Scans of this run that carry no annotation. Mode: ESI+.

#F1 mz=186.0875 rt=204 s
#Mass, abundance
72.939, 17
92.051, 17
102.979, 16
112.078, 77
115.963, 16
116.975, 32
120.981, 18
122.063, 27
130.974, 27
134.994, 20
139.058, 19
140.072, 100
142.081, 19
142.966, 21
160.028, 18
160.965, 25
164.983, 18
168.071, 45

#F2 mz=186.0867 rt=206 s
#Mass, abundance
84.962, 7
96.042, 8
97.011, 7
97.029, 10
112.076, 100
116.972, 11
116.981, 10
118.971, 19
133.975, 10
140.070, 79
140.141, 7
141.076, 24
148.964, 12
149.985, 11
156.052, 9
159.966, 12
170.081, 7
174.105, 10

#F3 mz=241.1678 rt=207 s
#Mass, abundance
95.056, 80
113.969, 66
128.104, 66
130.978, 59
132.961, 61
132.984, 71
141.098, 100
142.032, 68
148.980, 63
154.102, 66
164.074, 63
164.971, 78
169.072, 66
171.018, 61
171.068, 71
188.925, 61
197.031, 71
202.019, 68

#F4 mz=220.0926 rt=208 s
#Mass, abundance
84.958, 20
85.026, 18
85.037, 33
86.061, 34
89.941, 19
100.966, 40
119.049, 20
132.995, 36
135.942, 30
136.952, 37
153.957, 23
154.966, 43
160.974, 20
163.977, 19
166.050, 100
176.986, 64
194.992, 29
195.012, 20

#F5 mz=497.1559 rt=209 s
#Mass, abundance
129.016, 25
180.068, 50
241.079, 30
244.086, 30
267.916, 22
307.111, 30
308.125, 32
379.083, 27
412.966, 22
415.096, 100
415.132, 30
425.082, 27
433.104, 85
433.124, 42
434.095, 23
451.118, 56
461.093, 30
479.110, 44

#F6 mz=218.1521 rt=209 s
#Mass, abundance
85.028, 100
86.058, 33
114.982, 42
118.940, 26
118.981, 21
132.996, 41
133.004, 34
135.946, 37
135.955, 41
136.953, 72
148.988, 29
148.996, 32
153.954, 91
158.975, 40
162.968, 45
176.985, 84
176.999, 31
191.026, 21

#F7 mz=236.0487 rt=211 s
#Mass, abundance
97.012, 49
106.993, 19
118.091, 20
119.069, 24
125.001, 100
131.000, 35
136.957, 21
148.995, 26
149.096, 24
152.999, 34
158.973, 40
171.008, 24
174.985, 24
175.017, 32
176.985, 56
183.081, 21
194.992, 35
226.082, 26

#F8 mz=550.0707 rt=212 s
#Mass, abundance
137.072, 41
171.992, 53
187.012, 44
200.001, 38
242.034, 44
243.040, 43
314.023, 44
316.036, 32
316.080, 26
327.897, 29
348.025, 32
354.039, 35
405.109, 27
416.053, 81
447.801, 28
460.048, 34
485.367, 35
506.044, 100

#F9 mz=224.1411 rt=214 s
#Mass, abundance
77.038, 8
91.054, 43
93.069, 57
93.079, 8
94.073, 11
102.973, 8
119.054, 22
121.067, 60
136.950, 16
140.952, 9
158.975, 16
163.030, 10
163.044, 10
163.079, 8
165.056, 100
166.057, 26
178.052, 8
202.078, 8

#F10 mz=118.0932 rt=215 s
#Mass, abundance
80.065, 18
99.042, 100
105.040, 100

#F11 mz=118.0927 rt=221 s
#Mass, abundance
93.101, 33
98.983, 100

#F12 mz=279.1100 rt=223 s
#Mass, abundance
102.948, 19
118.943, 31
121.025, 18
135.944, 32
136.955, 60
149.023, 80
153.955, 25
158.976, 68
162.968, 31
176.985, 100
177.987, 20
179.001, 51
196.007, 20
201.045, 30
203.002, 39
205.018, 21
219.070, 20
238.059, 28

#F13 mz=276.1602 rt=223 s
#Mass, abundance
90.947, 6
132.995, 11
135.946, 21
135.955, 9
148.990, 13
149.024, 16
153.957, 14
158.975, 29
162.974, 11
176.003, 6
176.985, 100
177.984, 7
194.999, 19
195.998, 7
197.007, 6
202.998, 45
205.013, 9
236.036, 13

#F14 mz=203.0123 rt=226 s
#Mass, abundance
84.080, 42
90.947, 29
100.966, 45
103.053, 21
110.032, 22
113.962, 29
131.975, 55
132.974, 37
134.997, 24
136.954, 64
148.967, 23
159.971, 100
160.982, 22
161.011, 22
161.970, 22
162.101, 23
166.086, 23
176.985, 32

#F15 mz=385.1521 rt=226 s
#Mass, abundance
88.023, 55
106.067, 10
120.040, 10
130.049, 9
134.028, 30
134.042, 10
136.062, 100
137.070, 9
190.061, 9
203.897, 10
232.089, 9
250.072, 15
268.889, 10
272.738, 11
299.169, 9
300.935, 10
338.960, 9
342.880, 9

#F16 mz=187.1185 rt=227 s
#Mass, abundance
81.070, 33
96.086, 33
97.082, 34
100.074, 47
115.964, 32
119.966, 38
120.964, 25
125.077, 30
126.054, 22
126.096, 27
132.968, 20
135.966, 35
146.976, 33
149.105, 35
150.952, 34
157.067, 29
167.073, 39
169.101, 100

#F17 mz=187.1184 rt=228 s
#Mass, abundance
84.080, 12
94.038, 14
109.066, 58
117.955, 21
119.993, 12
126.094, 13
127.070, 39
127.073, 38
129.963, 12
149.985, 10
152.067, 19
152.075, 13
160.113, 13
161.963, 12
164.050, 12
165.032, 15
169.096, 100
171.100, 11

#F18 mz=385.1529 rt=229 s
#Mass, abundance
88.021, 24
134.027, 46
136.062, 100
136.094, 6
137.058, 6
239.053, 4
250.075, 12
250.090, 6
252.073, 5
256.148, 3

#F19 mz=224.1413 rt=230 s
#Mass, abundance
79.055, 11
91.055, 88
92.056, 13
93.069, 100
93.085, 34
94.072, 18
103.053, 33
121.065, 58
122.978, 11
125.003, 11
136.066, 13
154.962, 11
157.062, 13
165.056, 90
166.057, 23
170.065, 13
184.947, 18
189.091, 12

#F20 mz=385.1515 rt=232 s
#Mass, abundance
88.021, 38
88.034, 5
89.031, 5
100.078, 6
134.024, 96
136.062, 100
136.082, 7
137.061, 7
143.996, 5
190.086, 6
204.070, 6
206.973, 6
232.066, 6
233.996, 5
243.999, 5
250.075, 22
277.869, 5
346.946, 5

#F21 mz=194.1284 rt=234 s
#Mass, abundance
88.022, 8
92.025, 6
95.048, 6
97.041, 4
98.034, 4
107.050, 6
119.038, 11
133.030, 4
135.044, 23
136.062, 100
137.047, 7
137.062, 10
137.077, 6
138.071, 6
146.063, 4
153.068, 5
170.057, 6
191.992, 4

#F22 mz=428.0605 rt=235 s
#Mass, abundance
100.076, 18
136.060, 100
147.095, 24
160.005, 23
196.012, 34
197.967, 25
200.933, 19
225.065, 24
226.890, 20
233.096, 24
236.007, 22
270.088, 24
302.850, 20
308.081, 21
334.138, 18
337.243, 21
355.163, 21
361.413, 21

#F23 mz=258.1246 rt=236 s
#Mass, abundance
88.985, 7
95.023, 8
112.050, 100
113.058, 14
118.979, 7
141.960, 10
148.984, 10
150.984, 8
157.012, 7
157.973, 12
159.966, 15
174.016, 9
176.986, 16
179.001, 12
182.121, 7
183.985, 7
190.052, 8
199.203, 7

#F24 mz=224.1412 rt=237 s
#Mass, abundance
82.007, 12
91.056, 28
91.068, 12
92.058, 24
93.070, 100
103.053, 23
106.994, 12
119.046, 36
121.065, 51
133.051, 11
136.045, 12
143.963, 12
152.943, 13
165.056, 91
165.079, 11
166.050, 17
204.978, 11
222.110, 12

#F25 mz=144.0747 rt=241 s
#Mass, abundance
84.959, 17
92.108, 7
98.061, 100
98.072, 20
99.064, 30
99.120, 5
116.979, 18
117.057, 11
117.916, 6
128.013, 12
131.976, 13
136.953, 35

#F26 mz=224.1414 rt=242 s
#Mass, abundance
79.055, 12
91.056, 61
93.071, 55
103.055, 16
109.955, 10
119.049, 17
121.067, 55
129.071, 9
130.017, 10
131.980, 9
136.052, 9
140.054, 10
140.998, 9
153.958, 9
157.079, 10
165.054, 100
179.124, 11
180.115, 13

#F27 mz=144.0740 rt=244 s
#Mass, abundance
98.031, 5
98.060, 100
99.063, 17
100.081, 4
116.081, 5
118.936, 4
120.027, 4
129.068, 4
135.049, 5
138.956, 3
144.075, 3

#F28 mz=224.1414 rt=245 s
#Mass, abundance
91.055, 51
93.069, 100
94.083, 10
95.062, 13
103.060, 20
107.050, 22
120.061, 21
121.064, 62
122.069, 35
130.958, 14
135.048, 19
136.088, 12
136.954, 13
148.973, 14
153.021, 13
165.057, 73
167.070, 14
185.071, 10

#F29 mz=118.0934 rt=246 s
#Mass, abundance
98.986, 57
99.042, 100
105.038, 78
113.959, 62

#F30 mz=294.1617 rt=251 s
#Mass, abundance
79.059, 19
104.052, 19
115.092, 14
144.088, 14
149.068, 18
155.966, 18
164.113, 19
167.113, 15
169.084, 15
180.016, 16
191.083, 100
191.107, 15
250.157, 57
252.917, 19
259.137, 26
261.109, 19
276.136, 46
288.118, 17

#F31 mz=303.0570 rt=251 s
#Mass, abundance
98.044, 22
102.962, 22
113.076, 19
116.074, 25
117.067, 18
127.084, 18
127.980, 18
131.037, 19
159.079, 100
159.096, 45
169.994, 25
170.993, 30
187.996, 53
198.987, 19
216.270, 21
234.021, 27
243.995, 28
262.041, 24

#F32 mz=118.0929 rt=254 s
#Mass, abundance
74.024, 19
88.930, 94
107.019, 100
113.962, 91

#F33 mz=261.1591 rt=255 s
#Mass, abundance
86.094, 77
113.965, 34
118.942, 44
136.950, 40
136.961, 42
141.955, 36
147.004, 35
148.990, 38
153.964, 38
159.968, 86
160.986, 45
176.981, 91
179.003, 100
185.979, 33
189.982, 32
216.119, 35
245.100, 54
258.019, 34

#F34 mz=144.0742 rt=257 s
#Mass, abundance
84.046, 11
84.077, 9
84.959, 16
91.056, 9
98.007, 10
98.059, 100
99.069, 11
113.071, 8
113.970, 12
116.974, 10
118.944, 21
130.958, 7

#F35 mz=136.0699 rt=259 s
#Mass, abundance
92.899, 45
94.041, 57
96.038, 100
107.051, 38
119.038, 70
130.920, 22

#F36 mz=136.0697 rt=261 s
#Mass, abundance
77.017, 7
92.026, 6
93.028, 5
94.057, 12
109.056, 6
119.035, 100
120.040, 7

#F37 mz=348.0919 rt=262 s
#Mass, abundance
97.025, 7
98.981, 5
119.038, 5
123.044, 6
136.064, 100
136.097, 5
137.065, 6
147.054, 6
169.080, 5
184.097, 5
197.089, 7
199.062, 6
216.121, 6
240.131, 5
248.998, 12
268.906, 6
292.008, 5
307.219, 5

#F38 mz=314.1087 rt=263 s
#Mass, abundance
97.029, 24
119.035, 5
136.061, 100
136.091, 3
137.063, 6
148.062, 5
164.055, 9
178.072, 9
179.037, 4
296.082, 5

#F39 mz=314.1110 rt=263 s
#Mass, abundance
97.028, 28
119.037, 5
136.062, 100
137.066, 6
143.017, 5
148.062, 3
164.056, 11
178.071, 5
179.038, 3
248.080, 5
296.081, 6

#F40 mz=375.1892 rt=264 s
#Mass, abundance
107.062, 16
130.065, 25
156.081, 100
157.091, 24
169.091, 25
170.099, 17
183.095, 85
184.099, 82
185.107, 77
186.110, 34
207.989, 16
230.105, 59
246.121, 25
322.151, 18
330.134, 29
330.148, 28
331.178, 34
357.167, 20

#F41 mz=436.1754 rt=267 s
#Mass, abundance
92.052, 14
102.091, 13
135.036, 16
145.078, 13
158.057, 13
159.092, 13
186.074, 13
189.129, 13
200.084, 30
201.064, 23
203.080, 100
246.087, 21
258.073, 13
270.108, 15
307.109, 23
316.167, 14
359.096, 21
390.990, 16

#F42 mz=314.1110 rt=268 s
#Mass, abundance
82.041, 4
84.044, 9
97.029, 16
119.139, 5
136.062, 100
137.064, 5
143.032, 4
164.057, 17
179.034, 6
181.064, 6
219.878, 4
227.104, 7
233.086, 4
248.103, 7
264.920, 4
279.049, 4
298.148, 4
312.140, 4

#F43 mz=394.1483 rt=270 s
#Mass, abundance
91.055, 23
130.052, 56
130.063, 41
147.076, 36
148.052, 23
148.075, 23
175.039, 37
176.051, 27
176.072, 52
202.049, 69
203.082, 100
219.074, 31
230.045, 43
247.070, 59
249.063, 30
265.081, 62
331.091, 52
394.146, 38

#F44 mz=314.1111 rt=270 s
#Mass, abundance
84.080, 10
86.065, 10
97.027, 15
98.032, 18
122.076, 11
130.087, 50
136.061, 56
149.072, 11
169.062, 11
187.073, 15
187.104, 100
192.088, 11
226.114, 11
250.086, 14
257.230, 12
271.970, 11
280.247, 11
299.120, 28

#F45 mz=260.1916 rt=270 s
#Mass, abundance
84.045, 73
90.948, 30
98.060, 37
100.968, 34
130.084, 38
136.953, 31
141.956, 29
148.991, 31
156.070, 29
159.972, 100
161.089, 31
176.977, 42
176.988, 79
178.999, 40
183.081, 51
201.099, 30
203.993, 32
205.012, 43

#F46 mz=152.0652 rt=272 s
#Mass, abundance
98.034, 34
109.141, 11
109.971, 11
110.039, 57
110.051, 65
111.044, 19
120.958, 23
122.031, 24
128.040, 33
128.051, 64
134.047, 26
135.028, 100
135.040, 38
135.054, 35
143.074, 21
143.178, 29

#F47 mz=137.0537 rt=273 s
#Mass, abundance
77.040, 14
91.055, 18
94.040, 26
107.015, 7
109.064, 19
110.014, 5
110.036, 81
111.028, 5
111.037, 35
113.034, 21
114.019, 5
119.035, 100
119.051, 14
120.976, 15
130.063, 20

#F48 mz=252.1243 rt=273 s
#Mass, abundance
92.023, 7
94.042, 5
99.045, 5
117.053, 6
119.035, 20
128.063, 6
136.062, 100
136.076, 17
136.086, 6
137.044, 14
137.071, 5
142.045, 5
165.056, 9
182.027, 5
182.078, 5
193.085, 8
193.100, 5
208.042, 5

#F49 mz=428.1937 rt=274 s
#Mass, abundance
92.052, 14
114.054, 12
120.044, 10
131.063, 13
136.063, 100
137.041, 11
184.102, 12
201.065, 10
203.078, 13
208.062, 11
212.073, 11
247.085, 11
266.112, 12
268.102, 27
268.115, 12
344.125, 45
392.149, 44
410.159, 57

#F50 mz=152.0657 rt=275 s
#Mass, abundance
80.025, 10
81.010, 4
81.017, 5
91.056, 3
107.034, 4
109.051, 6
110.035, 47
111.031, 4
128.046, 26
129.053, 8
134.044, 5
135.030, 100
136.032, 4
137.968, 4

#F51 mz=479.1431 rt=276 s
#Mass, abundance
136.090, 14
138.056, 15
157.067, 14
168.042, 16
198.152, 17
199.082, 14
210.076, 25
242.068, 20
243.078, 25
273.966, 16
305.095, 26
333.148, 16
397.076, 15
397.091, 19
415.100, 100
416.692, 15
433.102, 37
479.138, 27

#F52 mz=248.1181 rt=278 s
#Mass, abundance
83.066, 22
102.051, 14
106.064, 28
116.057, 14
121.073, 22
129.065, 100
132.078, 14
144.110, 14
147.027, 22
147.059, 19
157.072, 18
159.060, 21
175.091, 23
184.092, 14
187.085, 25
202.099, 22
224.093, 14
248.119, 26

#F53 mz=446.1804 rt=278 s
#Mass, abundance
143.026, 22
152.061, 100
169.074, 20
179.064, 12
185.109, 20
186.118, 79
213.146, 18
233.063, 17
246.084, 12
256.931, 12
260.101, 17
274.160, 17
297.110, 13
301.985, 12
303.135, 12
383.696, 13
389.147, 90
403.210, 34

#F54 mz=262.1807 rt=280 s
#Mass, abundance
85.028, 100
113.963, 31
116.060, 19
134.977, 31
135.944, 27
136.953, 49
141.963, 39
143.088, 23
144.101, 49
154.079, 40
154.981, 23
159.972, 28
159.985, 38
176.985, 27
178.999, 42
185.987, 44
190.092, 19
194.995, 31

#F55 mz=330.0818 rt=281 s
#Mass, abundance
81.048, 14
98.987, 14
136.061, 100
137.039, 14
143.072, 19
146.967, 14
175.131, 15
194.094, 14
199.084, 16
203.973, 14
212.074, 14
212.167, 16
231.092, 14
232.045, 17
266.974, 14
299.156, 14
311.173, 24
330.079, 18

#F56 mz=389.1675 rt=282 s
#Mass, abundance
88.046, 25
110.061, 24
128.984, 25
143.063, 25
149.022, 26
169.077, 33
185.069, 33
202.058, 23
215.148, 25
226.134, 25
245.121, 45
260.105, 100
261.198, 24
264.970, 23
304.165, 28
374.086, 27
387.131, 24
389.165, 62

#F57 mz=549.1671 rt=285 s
#Mass, abundance
97.027, 96
98.034, 45
112.051, 100
226.088, 36
268.109, 30
309.039, 42
313.071, 33
316.118, 33
317.371, 29
322.948, 31
346.119, 29
359.170, 28
364.981, 29
389.157, 28
422.512, 29
438.090, 39
510.133, 35
546.201, 42

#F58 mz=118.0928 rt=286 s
#Mass, abundance
89.940, 78
99.030, 19
105.046, 100
113.965, 62
114.027, 27

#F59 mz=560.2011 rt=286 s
#Mass, abundance
124.040, 18
128.014, 19
155.085, 15
156.011, 100
164.014, 24
182.027, 57
186.097, 16
222.026, 17
269.060, 59
302.092, 36
303.100, 13
381.985, 13
429.103, 15
431.126, 93
432.118, 18
433.114, 21
542.172, 15
543.157, 17

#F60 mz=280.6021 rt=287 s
#Mass, abundance
84.045, 76
100.077, 14
124.039, 14
128.013, 19
135.945, 20
137.007, 15
149.023, 67
153.957, 20
154.962, 15
156.010, 88
164.019, 23
176.982, 28
176.993, 21
179.037, 20
181.045, 25
182.029, 31
219.054, 22
279.091, 100

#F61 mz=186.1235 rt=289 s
#Mass, abundance
84.045, 13
94.064, 20
101.040, 9
108.053, 10
116.078, 11
118.969, 7
124.075, 43
124.091, 8
132.013, 11
133.971, 8
140.107, 100
146.965, 10
166.001, 12
167.048, 8
170.077, 17
170.105, 11
171.970, 6
184.108, 9

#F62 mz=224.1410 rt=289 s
#Mass, abundance
84.044, 14
89.038, 16
91.054, 100
93.070, 74
93.083, 10
103.051, 22
104.052, 15
108.070, 11
121.063, 46
121.077, 10
124.075, 10
130.072, 22
163.040, 14
165.057, 83
176.068, 18
176.086, 13
177.077, 14
178.105, 12

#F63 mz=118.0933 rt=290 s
#Mass, abundance
77.037, 4
81.035, 4
87.009, 4
91.055, 39
94.063, 4
100.076, 4
100.945, 3
102.046, 5
103.055, 100
104.050, 4
104.060, 3
113.965, 4

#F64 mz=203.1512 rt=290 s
#Mass, abundance
83.071, 3
84.073, 3
84.961, 5
86.060, 4
124.022, 3
131.073, 5
140.108, 100
141.112, 18
145.112, 3
186.114, 75
186.151, 3
187.120, 10

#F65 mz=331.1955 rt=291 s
#Mass, abundance
103.054, 8
120.081, 100
121.081, 5
157.076, 4
166.086, 66
185.071, 7
185.106, 14
186.118, 23
186.139, 4
187.126, 6
216.088, 3
313.170, 8

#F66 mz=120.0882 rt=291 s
#Mass, abundance
91.053, 24
93.070, 8
103.054, 100
104.058, 11

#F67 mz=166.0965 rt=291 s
#Mass, abundance
91.054, 10
93.070, 5
103.055, 39
104.057, 4
107.049, 4
120.081, 100
121.084, 17

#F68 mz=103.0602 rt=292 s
#Mass, abundance
78.045, 100
79.066, 37
87.038, 89

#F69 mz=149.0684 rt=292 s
#Mass, abundance
77.037, 10
79.054, 30
80.056, 6
80.066, 6
89.041, 5
91.055, 11
93.070, 6
95.046, 6
103.055, 100
103.068, 20
104.058, 16
104.066, 6
107.049, 10
107.069, 7
120.079, 4
121.032, 5
121.065, 16
131.048, 5

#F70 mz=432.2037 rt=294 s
#Mass, abundance
103.055, 5
120.081, 60
122.060, 4
149.063, 7
159.093, 3
166.086, 100
166.116, 4
167.091, 14
249.083, 8
267.099, 3

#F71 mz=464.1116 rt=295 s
#Mass, abundance
97.033, 3
136.061, 8
148.061, 3
162.077, 19
188.060, 12
192.051, 23
206.065, 5
252.073, 100
252.103, 5
253.067, 6
254.073, 3

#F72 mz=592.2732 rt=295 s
#Mass, abundance
84.045, 6
120.079, 6
121.075, 30
139.070, 6
152.057, 16
152.081, 6
166.083, 12
200.105, 7
225.120, 13
232.111, 49
250.120, 100
250.144, 13
251.123, 20
256.038, 8
385.954, 6
428.030, 19
430.114, 8
461.539, 7

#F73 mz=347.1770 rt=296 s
#Mass, abundance
96.084, 14
117.058, 16
129.037, 16
130.046, 21
141.070, 14
143.061, 14
144.081, 14
162.063, 22
166.088, 25
208.109, 19
219.134, 29
228.077, 14
250.152, 15
299.105, 15
304.152, 100
330.135, 65
330.160, 18
331.134, 24

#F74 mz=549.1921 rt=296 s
#Mass, abundance
112.053, 26
121.079, 39
122.084, 36
166.089, 33
175.001, 29
200.087, 25
226.032, 31
233.113, 32
246.084, 52
250.123, 100
250.136, 47
252.114, 33
313.966, 25
385.079, 31
385.097, 64
400.426, 25
458.971, 26
463.502, 29
